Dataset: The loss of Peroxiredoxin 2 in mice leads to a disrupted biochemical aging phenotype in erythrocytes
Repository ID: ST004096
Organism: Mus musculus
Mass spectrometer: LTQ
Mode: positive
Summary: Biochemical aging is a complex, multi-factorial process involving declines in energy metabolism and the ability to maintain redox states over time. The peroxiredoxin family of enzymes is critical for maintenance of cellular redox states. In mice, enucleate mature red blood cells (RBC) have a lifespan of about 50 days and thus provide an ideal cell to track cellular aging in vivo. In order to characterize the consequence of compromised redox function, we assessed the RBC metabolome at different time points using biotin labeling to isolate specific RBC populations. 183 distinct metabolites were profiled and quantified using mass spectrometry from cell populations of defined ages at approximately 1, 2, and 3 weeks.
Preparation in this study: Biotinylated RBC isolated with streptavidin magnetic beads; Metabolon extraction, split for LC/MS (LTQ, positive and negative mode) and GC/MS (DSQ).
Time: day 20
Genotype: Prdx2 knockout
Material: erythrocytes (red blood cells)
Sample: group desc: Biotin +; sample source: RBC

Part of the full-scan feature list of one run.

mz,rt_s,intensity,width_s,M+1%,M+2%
777.1,341,8.5e3,3,-,-
742.9,341,8.4e3,5,-,-
647.6,341,8.3e3,3,-,-
859.9,342,2.1e4,3,-,-
449.5,342,2.0e4,4,-,-
608.3,342,1.6e4,3,-,-
478.2,342,1.6e4,3,-,-
176.2,342,1.3e4,3,-,-
809.2,342,8.6e3,2,-,-
818.4,342,6.2e4,6,-,-
766.5,342,3.2e4,3,-,-
751.4,342,2.4e4,2,-,-
778.4,342,1.8e4,4,-,-
508.4,342,1.2e4,3,-,-
936.3,342,9.2e3,4,-,-
460.2,342,8.7e3,4,-,-
266.2,342,8.6e3,3,-,-
898.5,342,7.2e3,2,-,-
622.5,342,3.2e4,1,54,-
580.3,342,1.5e4,2,-,-
162.1,342,8.3e3,3,-,-
137.2,342,8.2e3,8,-,-
512.0,343,3.2e4,2,42,-
608.5,343,1.9e4,3,-,-
347.1,343,1.6e4,3,-,-
467.3,343,9.7e3,4,-,-
773.6,343,3.1e4,5,-,-
861.3,343,1.8e4,7,-,-
366.3,343,1.7e4,3,-,-
335.3,343,1.6e4,7,-,-
677.4,343,1.2e4,5,-,-
191.2,343,1.2e4,5,-,-
864.3,343,1.2e4,3,-,-
702.6,343,9.6e3,7,-,-
558.4,343,8.5e3,5,-,-
817.3,344,3.9e4,3,-,-
310.4,344,2.9e4,2,-,-
584.5,344,1.9e4,2,-,-
908.3,344,1.3e4,5,-,-
710.6,344,1.3e4,4,-,-
219.2,344,1.0e4,8,-,-
843.2,344,9.8e3,2,-,-
118.3,344,8.4e3,7,-,-
546.4,344,4.6e4,2,-,-
384.3,344,4.4e4,4,-,-
862.4,344,2.5e4,5,48,-
795.3,344,2.5e4,5,-,-
164.1,344,1.9e4,11,-,-
636.5,344,1.7e4,2,-,-
776.7,344,1.7e4,4,-,-
563.4,344,1.7e4,3,-,-
276.2,344,1.4e4,15,-,-
163.2,344,1.3e4,7,-,-
499.3,344,1.1e4,5,-,-
663.0,344,1.1e4,2,-,-
463.6,344,1.1e4,2,-,-
896.3,344,9.7e3,3,-,-
399.2,344,6.0e4,3,36,-
795.9,344,4.7e4,3,-,-
540.3,344,2.8e4,2,-,-
801.8,344,2.8e4,3,79,-
779.6,344,2.4e4,6,-,-
553.4,344,2.0e4,2,-,-
314.2,344,1.8e4,5,-,-
855.2,344,1.5e4,4,-,-
703.6,344,1.5e4,4,-,-
287.1,344,1.5e4,6,-,-
143.2,344,1.4e4,4,-,-
564.4,344,1.4e4,4,-,-
282.3,344,1.4e4,2,-,-
589.7,344,1.2e4,2,-,-
744.4,344,1.1e4,3,-,-
726.5,344,1.1e4,6,-,-
504.3,344,1.0e4,3,-,-
590.3,344,1.0e4,4,-,-
536.0,344,1.0e4,3,-,-
646.2,344,8.5e3,3,-,-
547.4,345,5.0e4,2,-,-
818.8,345,3.9e4,4,69,-
280.1,345,2.7e4,6,-,-
816.6,345,2.6e4,2,-,-
842.4,345,2.5e4,6,-,-
801.5,345,2.3e4,6,-,-
718.4,345,2.2e4,2,-,-
496.2,345,2.2e4,6,-,-
297.2,345,2.0e4,10,-,-
876.7,345,1.9e4,2,-,-
501.6,345,1.5e4,7,-,-
416.7,345,1.5e4,4,-,-
565.5,345,1.2e4,3,-,-
222.3,345,1.2e4,4,-,-
725.6,345,1.0e4,2,-,-
823.4,345,8.8e3,5,-,-
780.5,345,5.4e4,5,-,-
798.4,345,3.5e4,5,-,-
409.3,345,3.3e4,4,-,-
435.3,345,3.2e4,2,-,-
841.9,345,3.0e4,4,-,-
803.7,345,2.1e4,4,-,-
496.4,345,1.9e4,4,-,-
716.4,345,1.8e4,4,-,-
678.0,345,1.4e4,4,-,-
510.3,345,1.1e4,3,-,-
848.6,345,1.1e4,6,-,-
566.2,345,9.0e3,4,-,-
408.4,346,5.2e4,3,-,-
796.5,346,5.0e4,5,-,-
758.5,346,4.5e4,8,-,-
452.3,346,2.5e4,2,-,-
228.2,346,2.1e4,5,-,-
843.7,346,2.0e4,2,-,-
461.1,346,1.5e4,2,-,-
520.3,346,1.2e4,6,-,-
127.2,346,1.1e4,16,-,-
537.1,346,9.9e3,2,-,-
871.6,346,9.4e3,7,-,-
637.5,346,8.5e3,4,-,-
439.3,346,4.3e4,3,-,-
800.5,346,2.8e4,5,-,-
364.3,346,2.6e4,3,-,-
343.4,346,2.5e4,3,-,-
455.7,346,2.1e4,4,-,-
533.4,346,1.3e4,6,-,-
753.1,346,1.0e4,2,-,-
888.4,346,9.5e3,3,-,-
479.2,346,9.5e3,2,-,-
464.1,346,9.0e3,2,-,-
263.3,346,8.2e3,5,-,-
601.4,346,7.1e3,3,-,-
754.3,346,3.4e4,4,61,-
320.3,346,3.3e4,2,-,-
445.3,346,3.0e4,3,-,-
336.6,346,2.2e4,9,-,-
225.2,346,1.2e4,9,-,-
904.4,346,1.1e4,2,-,-
500.9,346,1.0e4,4,-,-
580.3,346,9.6e3,3,-,-
293.4,346,6.9e3,6,-,-
344.0,347,4.8e4,4,37,-
837.5,347,2.1e4,4,-,-
184.2,347,1.7e4,10,-,-
688.4,347,1.5e4,7,-,-
722.5,347,1.5e4,6,-,-
321.4,347,1.4e4,5,-,-
405.4,347,1.2e4,5,-,-
914.5,347,1.2e4,5,-,-
191.2,347,1.1e4,4,-,-
910.4,347,1.1e4,4,-,-
728.3,347,1.0e4,4,-,-
148.1,347,1.0e4,4,-,-
529.4,347,9.6e3,5,-,-
824.4,347,4.3e4,4,-,-
678.4,347,3.9e4,2,46,-
785.8,347,3.7e4,2,-,-
732.6,347,1.7e4,2,-,-
252.2,347,1.1e4,7,-,-
734.6,347,1.1e4,4,-,-
291.2,347,9.7e3,8,-,-
694.5,347,9.0e3,6,-,-
872.7,347,8.9e3,3,-,-
585.4,348,3.4e4,5,-,-
386.2,348,2.5e4,4,-,-
829.5,348,2.4e4,7,-,-
799.5,348,1.9e4,8,-,-
349.3,348,1.7e4,4,-,-
481.5,348,1.6e4,3,-,-
337.5,348,1.5e4,4,-,-
495.7,348,1.4e4,2,-,-
789.8,348,1.3e4,4,-,-
457.1,348,1.2e4,2,-,-
535.6,348,1.1e4,3,-,-
305.3,348,1.1e4,9,-,-
480.3,348,1.1e4,3,-,-
381.6,348,1.1e4,3,-,-
912.3,348,1.0e4,3,-,-
551.7,348,7.5e3,4,-,-
526.0,348,4.1e4,2,33,-
467.3,348,3.2e4,2,-,-
870.8,348,2.8e4,3,-,-
436.1,348,2.3e4,6,-,-
432.2,348,1.2e4,5,-,-
801.8,348,1.1e4,3,-,-
253.4,348,1.0e4,3,-,-
517.4,348,9.1e3,2,-,-
350.4,348,7.3e3,5,-,-
892.5,348,7.2e3,3,-,-
585.1,348,3.0e4,4,51,-
886.7,348,1.2e4,3,-,-
849.3,348,7.5e3,7,-,-
200.1,349,4.1e4,20,-,-
217.1,349,3.2e4,9,-,-
362.2,349,3.1e4,11,-,-
583.8,349,1.8e4,4,-,-
326.3,349,1.6e4,6,-,-
856.7,349,1.4e4,4,-,-
303.3,349,1.2e4,5,-,-
699.3,349,1.2e4,5,-,-
649.5,349,9.6e3,3,-,-
626.6,349,9.5e3,3,-,-
853.5,349,3.9e4,3,-,-
